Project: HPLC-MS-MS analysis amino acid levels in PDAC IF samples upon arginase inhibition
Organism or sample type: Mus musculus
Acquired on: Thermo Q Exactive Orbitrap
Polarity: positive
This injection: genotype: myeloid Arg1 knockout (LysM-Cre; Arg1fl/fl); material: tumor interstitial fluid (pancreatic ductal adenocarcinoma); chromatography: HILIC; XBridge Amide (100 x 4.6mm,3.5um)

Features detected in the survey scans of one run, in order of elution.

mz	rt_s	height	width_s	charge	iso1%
274.0812	434	1.9e5	8	-	-
247.0573	434	1.8e5	8	-	-
114.0724	434	1.8e5	10	-	-
226.1280	434	1.7e5	8	-	-
432.7304	434	1.5e5	13	-	-
236.0508	434	1.2e5	8	-	-
83.0580	434	1.0e5	13	-	-
114.0549	434	9.5e4	40	-	-
112.0755	434	8.8e4	19	-	-
405.1752	434	7.1e4	6	-	-
202.1073	434	6.0e4	14	-	-
242.0995	436	7.5e5	8	-	-
130.0650	436	6.5e5	11	-	-
190.9962	436	4.5e5	8	-	-
418.2043	436	3.4e5	8	-	-
278.1707	436	2.6e5	8	-	-
408.1771	436	2.3e5	13	-	-
139.1371	436	1.8e5	18	-	-
202.1545	436	1.6e5	11	-	-
139.1061	436	1.5e5	8	-	-
84.0807	436	1.5e5	92	-	-
210.0497	436	1.5e5	10	-	-
134.0808	436	1.4e5	18	-	-
366.1302	436	1.2e5	6	-	-
287.1249	436	1.1e5	14	-	-
226.0238	436	1.0e5	10	-	-
204.2202	436	6.7e4	17	-	-
280.0961	436	5.0e4	13	-	-
180.1453	437	9.3e5	17	-	-
140.1251	437	5.0e5	7	-	-
317.2176	437	4.5e5	10	-	-
170.0810	437	3.6e5	8	-	-
259.1052	437	3.3e5	8	-	-
271.0963	437	1.9e5	11	-	-
376.1577	437	1.5e5	6	-	-
132.8114	437	9.2e4	21	-	-
361.1636	437	7.1e4	15	-	-
75.0310	437	5.6e4	13	-	-
111.0551	437	5.0e4	27	-	-
153.0899	438	7.5e5	22	-	-
339.1633	438	3.5e5	8	-	-
139.1100	438	2.9e5	18	-	-
155.0870	438	2.5e5	22	-	-
61.0286	438	2.1e5	78	-	-
139.0996	438	1.9e5	7	-	-
129.0658	438	1.0e5	26	-	-
139.1630	438	9.5e4	11	-	-
139.0739	438	8.1e4	17	-	-
150.9765	440	9.3e5	13	-	-
135.0026	440	9.3e5	13	-	-
223.0338	440	9.1e5	8	-	-
332.1461	440	8.4e5	8	1	14
146.1174	440	8.1e5	8	-	-
287.0624	440	8.0e5	11	1	10
117.1133	440	7.4e5	24	-	-
185.1282	440	6.2e5	14	-	-
260.9897	440	4.9e5	7	-	-
273.0479	440	4.7e5	15	-	-
319.0102	440	4.5e5	6	-	-
339.1322	440	4.4e5	10	-	-
245.0156	440	4.2e5	6	-	-
341.2901	440	4.1e5	11	1	24
301.1516	440	4.1e5	14	-	-
194.1648	440	3.6e5	14	-	-
217.1180	440	3.2e5	7	-	-
259.1649	440	3.1e5	10	-	-
127.0156	440	3.0e5	8	-	-
485.1898	440	2.8e5	6	-	-
239.0077	440	2.6e5	8	-	-
139.1277	440	2.5e5	17	-	-
98.9840	440	2.4e5	7	-	-
170.1284	440	2.4e5	17	-	-
276.9635	440	2.4e5	7	-	-
412.1397	440	2.0e5	15	-	-
262.2010	440	1.9e5	28	-	-
346.3305	440	1.8e5	25	-	-
140.0104	440	1.8e5	7	-	-
279.1335	440	1.7e5	10	-	-
187.0362	440	1.6e5	14	-	-
275.1710	440	1.4e5	10	-	-
410.7174	440	1.4e5	14	-	-
192.0651	440	1.3e5	10	-	-
305.1619	440	1.3e5	10	-	-
318.1905	440	1.1e5	18	-	-
200.1643	440	1.0e5	37	-	-
181.1331	440	8.9e4	14	-	-
223.2727	440	8.3e4	22	-	-
160.0966	440	8.2e4	36	-	-
260.1252	440	7.6e4	13	-	-
318.9479	440	6.3e4	6	-	-
93.0650	440	5.7e4	13	-	-
164.0916	440	4.8e4	11	-	-
230.1382	441	3.7e5	10	-	-
220.1427	441	3.5e5	10	-	-
132.0850	441	2.7e5	14	-	-
132.0913	441	2.6e5	11	-	-
218.1297	441	2.6e5	8	-	-
129.1019	441	2.4e5	35	-	-
180.1014	441	1.4e5	15	-	-
257.0739	441	1.4e5	10	-	-
360.9945	441	1.2e5	11	-	-
188.1279	441	1.2e5	20	-	-
75.0569	441	1.1e5	7	-	-
216.2259	441	9.6e4	21	-	-
244.1904	441	8.5e4	33	-	-
127.1229	441	8.5e4	28	-	-
230.0056	441	7.5e4	14	-	-
363.0482	441	5.7e4	10	-	-
268.1037	443	1.0e6	6	-	-
159.0275	443	9.3e5	6	-	-
150.1124	443	7.8e5	6	-	-
268.1400	443	7.6e5	7	-	-
195.0986	443	3.6e5	7	-	-
187.1439	443	1.0e5	20	-	-
142.0857	443	9.0e4	11	-	-
219.1361	444	2.0e5	7	-	-
182.1022	444	1.3e5	7	-	-
102.0912	444	9.3e4	25	-	-
170.1173	444	6.6e4	11	-	-
129.1385	445	8.0e5	25	-	-
487.1770	445	3.1e5	6	-	-
124.0869	445	3.0e5	21	-	-
187.0572	445	2.6e5	7	-	-
192.1224	445	2.0e5	8	-	-
470.3691	445	1.9e5	11	-	-
203.0315	445	1.8e5	7	-	-
248.1695	445	1.7e5	21	-	-
331.9874	445	1.6e5	13	3	75
256.0943	445	1.4e5	10	-	-
215.1385	445	1.4e5	20	-	-
147.1618	445	1.2e5	20	-	-
376.1001	445	8.3e4	7	-	-
215.1748	445	8.1e4	10	-	-
85.0274	445	7.6e4	8	-	-
376.9683	445	5.5e4	10	-	-
60.7737	445	5.2e4	10	-	-
228.8124	445	5.1e4	8	-	-
143.0815	445	5.0e4	10	-	-
441.1382	445	4.8e4	7	-	-
307.1215	447	7.8e5	13	1	17
138.1217	447	7.3e5	10	-	-
148.0965	447	5.1e5	10	-	-
246.1331	447	4.7e5	8	-	-
137.1122	447	3.3e5	11	-	-
276.1801	447	2.8e5	10	-	-
91.1067	447	2.8e5	20	-	-
132.1205	447	2.3e5	20	-	-
342.2741	447	2.2e5	10	-	-
89.1072	447	2.0e5	18	-	-
278.1130	447	2.0e5	10	-	-
419.1567	447	1.7e5	7	-	-
240.1203	447	1.2e5	8	-	-
324.0585	447	1.2e5	7	-	-
74.0866	447	1.0e5	10	-	-
274.1643	447	8.9e4	8	-	-
210.2665	447	8.7e4	24	-	-
167.0125	447	8.6e4	11	-	-
160.1159	447	8.2e4	28	-	-
368.1808	447	8.2e4	17	-	-
91.0582	447	7.9e4	47	-	-
303.2016	447	7.8e4	6	-	-
147.1126	447	7.6e4	14	-	-
255.1185	447	7.2e4	7	-	-
203.1390	447	6.6e4	7	-	-
297.1076	447	6.0e4	6	-	-
142.1224	447	5.9e4	11	-	-
319.0890	447	4.9e4	10	-	-
183.1491	447	4.8e4	7	-	-
69.0699	448	8.9e4	14	-	-
341.0662	448	7.7e4	23	-	-
132.1431	448	7.6e4	10	-	-
121.0872	450	1.0e5	20	-	-
121.0396	450	8.4e4	7	-	-
213.9341	450	5.9e4	11	-	-
239.1487	450	5.8e4	6	-	-
260.0527	451	7.3e5	7	-	-
192.0393	451	6.5e5	9	-	-
199.0565	451	6.2e5	7	-	-
176.0655	451	5.1e5	10	-	-
183.0827	451	5.1e5	11	-	-
244.0789	451	5.0e5	10	-	-
211.2729	451	5.0e5	14	-	-
190.1546	451	2.8e5	9	-	-
214.9479	451	2.4e5	11	-	-
81.9877	451	2.1e5	31	-	-
192.1015	451	2.0e5	9	-	-
208.0134	451	1.9e5	9	-	-
221.0917	451	1.7e5	11	-	-
198.9739	451	1.7e5	7	-	-
112.1119	451	1.6e5	34	-	-
215.0304	451	1.6e5	9	-	-
155.0103	451	1.2e5	9	-	-
230.9215	451	1.0e5	7	-	-
246.0945	451	9.3e4	7	-	-
300.0950	451	9.2e4	11	-	-
227.2224	451	8.2e4	18	-	-
293.0776	451	8.2e4	7	-	-
262.0684	451	7.7e4	7	-	-
86.0989	451	6.1e4	11	-	-
215.2226	452	6.5e5	28	-	-
166.9505	452	4.1e5	18	-	-
222.0967	452	1.8e5	14	-	-
138.1051	452	1.7e5	9	-	-
122.9244	452	9.2e4	11	-	-
188.1754	452	9.2e4	14	-	-
90.9765	452	7.0e4	9	-	-
139.0869	452	5.9e4	14	-	-
322.0540	454	6.6e5	9	-	-
115.0865	454	5.2e5	20	-	-
114.8926	454	2.8e5	38	-	-
204.0863	454	2.8e5	13	-	-
216.1703	454	2.7e5	9	-	-
306.0802	454	2.5e5	10	-	-
138.9381	454	1.8e5	20	-	-
219.0972	454	1.7e5	13	-	-
97.0759	454	1.6e5	16	-	-
183.1580	454	1.4e5	9	-	-
224.1124	454	1.3e5	11	-	-
62.0601	454	9.5e4	41	-	-
186.0755	454	7.6e4	15	-	-
112.8956	455	1.0e6	38	-	-
104.0527	455	9.6e5	11	-	-
157.0712	455	8.0e5	8	-	-
177.1366	455	7.4e5	10	-	-
80.9478	455	4.7e5	41	-	-
151.0577	455	4.0e5	10	-	-
102.0548	455	3.6e5	37	-	-
98.9186	455	3.4e5	21	-	-
118.0770	455	3.0e5	16	-	-
260.0438	455	2.3e5	21	-	-
206.0770	455	2.3e5	28	-	-
185.0210	455	1.9e5	28	-	-
295.0661	455	1.9e5	10	-	-
82.9448	455	1.8e5	30	-	-
254.0397	455	1.7e5	8	-	-
157.0642	455	1.6e5	13	-	-
251.1963	455	1.5e5	6	-	-
398.1631	455	1.5e5	11	-	-
60.0566	455	1.4e5	6	-	-
392.1493	455	1.4e5	9	-	-
349.0829	455	1.1e5	6	-	-
238.0621	455	1.1e5	10	-	-
273.9681	455	1.0e5	6	-	-
252.9717	455	1.0e5	15	-	-
197.9601	455	9.9e4	23	-	-
317.0480	455	8.0e4	8	-	-
270.9822	455	7.7e4	17	-	-
311.0342	455	6.1e4	7	-	-
61.0103	455	5.7e4	7	-	-
320.3013	457	9.9e5	7	-	-
263.2438	457	9.3e5	8	1	12
209.9958	457	8.1e5	10	-	-
200.0357	457	6.7e5	11	-	-
118.0382	457	6.7e5	8	-	-
194.0219	457	6.1e5	10	-	-
155.0747	457	5.9e5	10	-	-
255.1839	457	4.6e5	7	-	-
140.0442	457	3.5e5	11	-	-
231.9834	457	3.3e5	11	-	-
157.0783	457	2.7e5	10	-	-
225.9696	457	2.7e5	10	-	-
118.6859	457	2.6e5	10	-	-
117.4904	457	2.6e5	10	-	-
107.0652	457	1.6e5	10	-	-
91.1131	457	1.6e5	23	-	-
248.0259	457	1.5e5	10	-	-
245.2331	457	1.5e5	17	-	-
291.9960	457	1.4e5	8	-	-
152.1067	457	1.3e5	16	-	-
139.0176	457	1.3e5	26	-	-
328.3514	457	1.3e5	7	-	-
125.0708	457	1.2e5	48	-	-
343.0691	457	1.1e5	6	-	-
285.9819	457	1.1e5	8	-	-
289.0523	457	1.1e5	8	-	-
106.9504	457	9.9e4	13	-	-
63.0172	457	9.6e4	11	-	-
227.0693	457	5.6e4	13	-	-
216.0095	458	8.9e5	11	-	-
225.0715	458	1.9e5	31	-	-
184.0452	458	1.8e5	24	-	-
240.0651	458	1.7e5	23	-	-
94.9295	458	1.7e5	8	-	-
214.0003	458	1.5e5	8	-	-
276.0216	458	1.4e5	7	-	-
151.0550	458	1.3e5	8	-	-
158.0121	458	1.3e5	27	-	-
294.9286	458	1.1e5	17	-	-
176.1516	458	1.1e5	8	-	-
247.1762	458	8.7e4	6	-	-
176.2246	458	8.2e4	8	-	-
218.0075	458	7.7e4	6	-	-
98.9748	458	7.0e4	23	-	-
120.9660	460	1.0e6	20	-	-
222.0045	460	9.0e5	21	-	-
104.9921	460	8.7e5	20	-	-
202.1546	460	7.1e5	10	-	-
216.0538	460	6.9e5	8	-	-
199.0387	460	6.0e5	28	-	-
74.0963	460	5.1e5	24	-	-
222.0706	460	4.4e5	8	-	-
276.0749	460	3.4e5	7	-	-
183.0612	460	3.2e5	23	-	-
298.0566	460	2.9e5	10	-	-
202.9688	460	2.7e5	13	-	-
154.1334	460	2.6e5	11	-	-
146.0184	460	2.4e5	20	-	-
238.0446	460	2.2e5	8	-	-
314.0305	460	2.2e5	7	-	-
364.2445	460	2.1e5	8	-	-
278.9547	460	1.9e5	19	-	-
78.9556	460	1.7e5	16	-	-
191.1749	460	1.7e5	6	-	-
333.1324	460	1.5e5	6	-	-
200.9963	460	1.3e5	28	-	-
127.0863	460	1.1e5	41	-	-
275.2437	460	1.1e5	7	-	-
122.9642	460	8.8e4	11	-	-
111.0589	460	7.6e4	6	-	-
158.9960	460	6.8e4	19	-	-
237.9784	461	4.5e5	20	-	-
240.1086	461	3.8e5	10	-	-
199.0009	461	2.9e5	34	-	-
245.1491	461	2.8e5	21	-	-
196.9519	461	2.6e5	17	-	-
182.0575	461	2.6e5	10	-	-
218.9429	461	2.4e5	19	-	-
186.9951	461	2.1e5	17	-	-
157.0389	461	2.0e5	8	-	-
207.9977	461	1.5e5	7	-	-
343.1827	461	1.1e5	7	-	-
200.0763	461	9.8e4	7	-	-
166.1070	461	8.0e4	11	-	-
236.1619	461	6.9e4	7	-	-
204.1116	462	4.6e5	7	-	-
221.1742	462	4.0e5	7	-	-
221.1766	462	2.5e5	7	-	-
262.9810	462	1.8e5	8	-	-
204.1083	462	1.3e5	6	-	-
76.0756	462	7.4e4	31	-	-
60.0807	462	6.8e4	9	-	-
297.9902	462	6.4e4	16	-	-
222.1829	464	4.0e5	9	-	-
118.0984	464	2.9e5	10	-	-
182.0256	464	8.3e4	21	-	-
77.0911	465	1.0e6	4	-	-
247.2010	465	9.5e5	9	1	10
189.9872	465	4.5e5	9	-	-
252.0458	465	3.1e5	9	-	-
205.9611	465	2.8e5	9	-	-
205.1200	465	2.6e5	10	-	-
174.0135	465	2.5e5	7	-	-
199.9987	465	2.1e5	31	-	-
269.0438	465	1.8e5	7	-	-
166.0513	465	1.4e5	28	-	-
85.0276	465	1.3e5	10	-	-
152.0704	465	1.2e5	20	-	-
324.0810	465	9.9e4	6	-	-
69.0447	465	8.3e4	100	-	-
339.0165	465	5.5e4	8	-	-
130.0672	467	6.5e5	11	-	-
104.1200	467	6.1e5	6	-	-
104.1456	467	5.9e5	7	-	-
178.0237	467	5.7e5	7	-	-
104.0960	467	5.5e5	6	-	-
189.0866	467	5.5e5	9	-	-
127.0757	467	3.3e5	11	-	-
236.0717	467	2.8e5	6	-	-
184.0376	467	2.5e5	7	-	-
147.0439	467	2.2e5	9	-	-
193.9979	467	2.2e5	7	-	-
227.0425	467	2.1e5	9	-	-
211.0685	467	1.9e5	9	-	-
194.1123	467	1.9e5	10	-	-
201.0261	467	1.7e5	11	-	-
183.0051	467	1.5e5	9	-	-
60.0809	467	1.4e5	13	-	-
168.0637	467	1.3e5	7	-	-
171.0760	467	8.4e4	10	-	-
183.0779	467	8.2e4	7	-	-
105.1040	468	1.0e6	27	-	-
169.9855	468	7.5e5	8	-	-
104.1200	468	5.2e5	4	-	-
123.0439	468	4.6e5	11	-	-
162.0498	468	3.7e5	9	-	-
104.0985	468	3.4e5	11	-	-
411.1167	468	2.0e5	11	-	-
119.0487	468	1.6e5	10	-	-
182.0728	468	1.6e5	6	-	-
176.0105	468	1.4e5	6	-	-
233.1345	468	1.1e5	10	-	-
244.2013	468	1.1e5	7	-	-
290.0758	468	1.1e5	6	-	-
204.0146	468	1.0e5	6	-	-
208.1621	468	7.3e4	16	-	-
159.1125	470	1.0e6	107	-	-
126.0146	470	6.4e5	16	-	-
201.9333	470	6.0e5	8	-	-
104.0945	470	5.6e5	14	-	-
124.1041	470	2.3e5	6	-	-
